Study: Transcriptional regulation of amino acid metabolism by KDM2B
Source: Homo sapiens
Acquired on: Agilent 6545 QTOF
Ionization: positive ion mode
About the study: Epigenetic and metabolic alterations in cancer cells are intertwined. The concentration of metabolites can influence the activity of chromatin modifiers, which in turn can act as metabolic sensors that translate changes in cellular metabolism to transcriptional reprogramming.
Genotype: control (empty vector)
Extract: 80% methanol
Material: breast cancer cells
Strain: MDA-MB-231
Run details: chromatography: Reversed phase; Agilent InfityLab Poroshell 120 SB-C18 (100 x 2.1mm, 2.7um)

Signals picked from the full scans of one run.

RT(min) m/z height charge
8.66 548.365 1.6e5 -
8.66 550.113 1.5e5 -
8.67 232.154 3.2e5 1
8.67 287.125 1.5e5 -
8.69 155.070 2.2e5 -
8.70 190.107 2.7e5 -
8.70 320.206 2.5e5 1
8.70 86.060 2.4e5 -
8.70 336.201 2.0e5 -
8.72 381.100 1.4e6 2
8.72 382.097 1.9e5 2
8.72 761.192 1.8e5 1
8.73 120.081 1.8e5 -
8.75 167.106 2.1e5 -
8.75 283.164 2.1e5 -
8.75 229.143 2.1e5 -
8.76 274.201 7.0e5 -
8.76 246.169 6.9e5 1
8.76 595.803 3.4e5 -
8.76 160.005 3.1e5 -
8.76 595.551 2.4e5 2
8.76 793.734 2.0e5 3
8.76 669.345 2.0e5 3
8.76 330.190 2.0e5 -
8.77 276.144 4.4e5 1
8.77 366.175 3.6e5 1
8.77 316.226 1.5e5 1
8.77 481.175 1.5e5 1
8.79 143.106 3.1e5 -
8.82 373.243 6.1e5 -
8.83 335.105 8.9e5 -
8.83 659.655 3.6e5 3
8.84 160.042 7.9e5 -
8.84 380.163 7.5e5 1
8.84 272.130 4.4e5 1
8.84 460.121 2.7e5 1
8.84 288.195 2.6e5 -
8.87 97.065 2.5e5 -
8.87 418.242 1.8e5 -
8.88 390.211 2.0e5 -
8.90 272.034 2.3e5 -
8.90 240.007 1.9e5 -
8.91 284.665 1.2e6 2
8.91 568.323 2.3e5 1
8.91 409.143 1.9e5 1
8.93 583.557 5.0e5 2
8.93 583.306 3.9e5 2
8.93 777.409 2.6e5 3
8.95 366.201 2.6e5 1
8.97 258.170 5.4e5 -
8.97 303.227 3.5e5 -
8.97 547.331 1.8e5 1
8.97 145.990 1.7e5 -
8.98 276.126 4.1e5 1
8.98 830.443 3.6e5 3
8.98 274.164 2.1e5 -
9.00 660.032 2.8e5 3
9.01 259.238 2.1e5 2
9.01 644.798 1.9e5 2
9.01 360.201 1.5e5 -
9.02 336.201 3.0e5 1
9.02 364.232 3.0e5 1
9.02 121.068 2.4e5 -
9.02 481.210 2.3e5 1
9.02 341.320 1.8e5 -
9.03 107.052 4.5e5 -
9.04 774.637 1.6e5 2
9.04 774.887 1.6e5 -
9.06 334.185 3.6e5 1
9.06 362.216 3.4e5 1
9.07 838.428 2.3e5 2
9.08 474.745 3.6e5 2
9.08 166.984 2.8e5 -
9.08 369.234 2.5e5 -
9.08 204.101 2.4e5 -
9.08 130.159 2.2e5 -
9.08 94.065 1.6e5 -
9.09 466.572 1.7e5 3
9.10 291.116 8.8e5 -
9.10 699.356 1.9e5 2
9.11 352.232 3.2e5 1
9.11 245.138 1.7e5 -
9.13 257.091 2.5e5 -
9.13 162.991 1.9e5 -
9.13 536.307 1.9e5 1
9.15 381.111 2.7e5 -
9.16 107.086 7.4e5 -
9.16 94.042 2.9e5 -
9.16 292.209 1.8e5 -
9.16 236.149 1.6e5 -
9.17 278.193 1.2e6 -
9.17 276.065 1.0e6 1
9.17 189.129 8.9e5 -
9.17 233.190 6.1e5 -
9.17 245.046 6.0e5 -
9.17 277.197 5.1e5 -
9.17 81.070 5.1e5 1
9.17 261.100 3.8e5 -
9.17 229.074 3.4e5 -
9.17 248.202 2.3e5 -
9.17 188.133 1.7e5 -
9.18 190.180 1.2e6 1
9.18 250.128 1.6e5 -
9.20 117.102 3.8e5 -
9.20 213.159 1.5e5 -
9.21 215.070 6.7e5 -
9.21 205.003 6.0e5 -
9.21 515.169 3.7e5 1
9.21 351.191 2.8e5 -
9.21 209.201 2.4e5 -
9.21 290.159 2.0e5 -
9.21 360.237 2.0e5 1
9.25 303.227 3.0e5 -
9.25 453.342 2.9e5 1
9.25 562.498 2.4e5 -
9.25 86.060 2.2e5 -
9.25 144.065 1.6e5 -
9.25 173.117 1.5e5 -
9.27 720.376 7.0e5 3
9.27 89.079 2.7e5 -
9.27 562.097 1.7e5 -
9.27 218.174 1.5e5 -
9.28 608.385 1.4e6 1
9.28 313.209 8.8e5 2
9.28 761.194 4.6e5 1
9.28 381.601 4.0e5 -
9.28 562.299 3.2e5 -
9.28 702.622 3.0e5 2
9.28 702.370 1.9e5 2
9.28 304.696 1.8e5 2
9.29 381.111 1.6e6 1
9.29 745.713 6.5e5 3
9.29 426.169 2.7e5 1
9.29 112.112 1.5e5 -
9.30 321.597 7.4e5 -
9.30 222.206 3.5e5 -
9.30 262.201 3.0e5 1
9.31 103.075 1.0e6 -
9.31 229.191 2.4e5 -
9.31 809.080 1.8e5 3
9.36 155.118 2.9e5 -
9.36 290.597 2.4e5 3
9.37 515.168 4.3e5 1
9.38 260.185 3.0e5 1
9.38 262.164 2.9e5 -
9.38 360.201 1.7e5 -
9.40 299.148 6.5e5 -
9.40 316.175 4.4e5 1
9.40 344.206 3.5e5 1
9.41 408.195 1.8e5 1
9.42 481.174 1.9e5 1
9.42 234.133 1.6e5 -
9.43 228.159 3.8e5 -
9.43 182.985 1.8e5 -
9.43 273.216 1.8e5 -
9.44 632.819 6.1e5 -
9.44 632.318 4.3e5 -
9.44 202.143 3.4e5 1
9.44 184.133 2.6e5 -
9.44 322.100 2.3e5 -
9.44 503.268 1.7e5 3
9.46 632.570 5.2e5 2
9.46 842.756 3.1e5 3
9.46 247.201 2.8e5 -
9.47 169.133 5.6e5 -
9.47 288.180 2.6e5 -
9.49 245.138 5.0e5 -
9.49 280.175 4.9e5 -
9.49 227.127 2.4e5 -
9.49 111.081 1.9e5 -
9.49 139.112 1.7e5 -
9.50 366.201 8.6e5 1
9.50 316.211 2.3e5 -
9.51 135.080 7.8e5 -
9.51 262.201 2.6e5 -
9.51 251.184 2.3e5 -
9.54 326.709 1.6e5 -
9.55 335.221 1.2e6 2
9.55 652.412 4.6e5 1
9.55 182.023 4.3e5 -
9.55 290.160 1.8e5 -
9.55 292.175 1.6e5 -
9.56 180.159 1.3e6 -
9.56 295.941 1.2e6 3
9.56 107.070 5.1e5 -
9.56 252.197 4.5e5 -
9.56 86.060 2.3e5 -
9.56 528.287 1.6e5 -
9.57 611.274 6.6e5 2
9.57 285.265 4.6e5 3
9.57 371.196 1.6e5 -
9.59 381.111 6.0e5 1
9.60 443.408 3.5e5 2
9.60 288.180 2.2e5 -
9.61 101.096 3.9e5 -
9.61 775.415 1.7e5 3
9.61 352.132 1.6e5 -
9.62 375.098 4.4e5 -
9.62 398.174 2.9e5 1
9.62 335.105 2.8e5 -
9.62 161.096 2.6e5 -
9.62 320.206 2.5e5 -
9.63 346.222 4.5e5 1
9.63 288.195 2.3e5 -
9.63 377.233 1.6e5 -
9.66 183.078 1.5e6 1
9.67 254.102 8.6e5 -
9.67 282.133 5.5e5 1
9.67 208.153 4.7e5 -
9.67 290.195 3.8e5 -
9.67 228.136 1.9e5 -
9.67 237.075 1.5e5 -
9.67 351.191 1.5e5 -
9.68 290.597 3.4e5 3
9.69 262.164 4.0e5 1
9.70 195.087 3.6e5 -
9.70 213.112 3.0e5 -
9.70 218.138 1.8e5 -
9.73 134.996 4.4e5 -
9.73 360.237 3.1e5 1
9.73 663.129 2.5e5 -
9.76 169.085 7.3e5 -
9.76 113.060 3.8e5 -
9.76 141.091 3.6e5 -
9.76 204.123 2.6e5 1
9.77 479.286 1.4e6 1
9.77 232.154 7.1e5 1
9.77 125.096 6.0e5 -
9.79 236.185 1.5e6 1
9.79 101.060 1.3e6 -
9.79 357.235 9.3e5 2
9.79 208.154 7.5e5 -
9.79 258.169 4.2e5 -
9.79 131.106 3.8e5 -
9.79 303.227 2.7e5 -
9.79 93.070 2.2e5 -
9.79 696.437 1.5e5 1
9.80 151.111 5.6e5 -
9.80 246.206 2.8e5 1
9.81 893.478 7.6e5 2
9.81 404.264 2.6e5 1
9.81 86.060 2.4e5 -
9.82 167.022 2.8e5 -
9.82 197.117 1.6e5 -
9.83 211.095 2.2e5 -
9.83 887.876 1.9e5 2
9.83 256.153 1.6e5 -
9.84 309.228 7.7e5 1
9.84 183.101 1.7e5 -
9.86 376.233 4.8e5 -
9.86 86.097 2.3e5 -
9.86 316.272 2.0e5 2
9.87 248.148 2.9e5 -
9.87 162.990 1.5e5 -
9.88 260.185 6.6e5 1
9.88 229.143 2.3e5 -
9.89 555.286 7.0e5 1
9.89 215.127 4.5e5 -
9.89 276.180 3.9e5 -
9.89 297.120 1.7e5 2
9.92 385.174 1.9e5 -
9.93 189.111 6.2e5 -
9.93 234.170 1.7e5 -
9.94 217.143 1.1e6 1
9.94 868.138 7.2e5 3
9.94 203.127 5.8e5 -
9.94 518.260 1.7e5 2
9.95 296.083 5.2e5 -
9.96 243.087 5.2e5 -
9.96 290.159 3.2e5 1
9.96 153.091 2.0e5 -
9.97 400.121 9.0e5 1
9.97 377.044 6.7e5 1
9.97 486.006 2.1e5 1
10.00 83.086 4.2e5 -
10.01 379.248 6.3e5 2
10.02 552.289 1.0e6 3
10.02 185.164 2.4e5 -
10.02 358.221 1.6e5 -
10.02 404.227 1.5e5 -
10.03 827.930 2.4e5 2
10.08 101.096 4.8e5 -
10.08 230.174 2.7e5 -
10.08 213.148 2.1e5 -
10.08 258.206 2.1e5 -
10.09 195.138 2.3e5 1
10.10 234.205 3.9e5 -
10.13 190.143 3.4e5 -
10.13 173.117 2.1e5 -
10.13 278.159 1.7e5 -
10.14 316.211 1.6e5 -
10.15 297.089 2.0e5 -
10.16 478.106 5.1e5 1
10.19 452.202 2.0e5 -
10.19 257.138 1.5e5 -
10.20 163.075 1.3e6 1
10.20 334.221 5.0e5 1
10.20 306.191 3.1e5 1
10.20 450.168 3.1e5 1
10.20 290.196 2.2e5 1
10.21 425.784 4.2e5 2
10.21 652.585 4.1e5 2
10.21 262.164 3.5e5 1
10.21 652.332 3.1e5 2
10.21 200.164 2.3e5 -
10.21 869.443 1.9e5 3
10.21 528.145 1.7e5 1
10.21 300.180 1.6e5 -
10.21 241.143 1.5e5 -
10.22 304.211 3.6e5 1
10.22 401.261 3.5e5 2
10.23 314.128 2.1e5 -
10.25 180.101 1.6e5 -
10.26 465.222 2.1e5 2
10.26 402.248 2.0e5 1
10.27 374.216 2.1e5 -
10.27 229.191 1.9e5 -
10.28 251.046 1.9e5 1
10.31 940.434 4.2e5 3
10.31 143.143 3.8e5 -
10.31 340.259 2.0e5 2
10.31 161.153 1.5e5 -
10.32 111.117 1.5e6 -
10.32 129.127 2.3e5 -
10.33 126.128 2.5e5 -
10.33 214.191 2.1e5 -
10.33 200.183 2.0e5 -
10.34 334.185 4.1e5 1
10.35 241.203 9.4e5 2
10.35 362.216 4.7e5 1
10.35 404.227 1.5e5 -
10.40 335.010 4.4e5 -
10.41 203.127 2.1e5 -
10.41 189.112 1.8e5 -
10.42 153.091 1.6e5 -
10.44 456.125 1.2e6 1
10.44 420.259 3.4e5 1
10.44 392.227 3.4e5 1
10.44 423.274 3.2e5 2
10.44 810.063 2.3e5 3
10.45 177.148 3.8e5 -
10.45 222.206 2.1e5 -
10.46 271.237 2.0e5 -
10.47 264.143 2.8e5 -
10.48 233.164 1.5e5 -
10.51 304.174 1.8e5 -
10.52 735.365 5.3e5 3
10.52 394.206 3.3e5 1
10.54 771.435 1.1e6 2
10.54 227.175 3.3e5 -
10.55 316.211 2.0e5 -
10.55 111.081 1.7e5 -
10.57 203.121 2.2e5 -
10.57 994.788 2.0e5 3
10.57 217.137 1.5e5 -
10.60 448.290 3.3e5 2
10.60 445.287 2.2e5 2
10.61 260.185 3.7e5 -
10.61 330.227 1.9e5 1
10.61 131.085 1.6e5 -
10.64 304.211 3.0e5 -
10.64 139.075 1.6e5 -
10.65 163.133 2.1e5 -
10.65 143.106 1.6e5 -
10.66 287.232 4.8e5 -
10.67 242.174 7.0e5 1
10.67 689.352 6.0e5 2
10.67 689.099 3.5e5 2
10.67 918.466 3.1e5 3
10.67 248.185 1.6e5 -
10.68 177.148 2.5e5 -
10.71 290.141 1.9e5 -
10.72 494.223 2.6e5 1
10.73 528.146 2.3e5 1
10.73 153.127 1.5e5 -
10.74 205.133 1.5e5 -
10.76 261.217 9.9e5 -
10.76 198.148 9.3e5 -
10.76 230.175 2.8e5 -
10.77 666.881 7.7e5 2
10.78 456.124 1.2e6 -
10.78 183.149 4.0e5 1
10.78 467.300 1.7e5 2
10.79 322.185 5.1e5 1
10.79 277.128 2.5e5 -
10.79 334.185 2.3e5 -
10.80 91.056 3.3e5 -
10.80 396.800 1.5e5 2
10.83 350.217 4.4e5 1
10.84 255.169 2.1e5 1
10.84 690.883 1.8e5 2
10.86 472.231 6.0e5 2
10.87 480.744 2.0e5 2
10.89 153.127 1.8e5 -
10.90 160.005 4.1e5 -
10.91 200.164 3.3e5 -
10.91 185.153 2.6e5 -
10.92 147.138 2.2e5 -
10.95 478.106 9.7e5 1
10.95 297.089 5.9e5 1
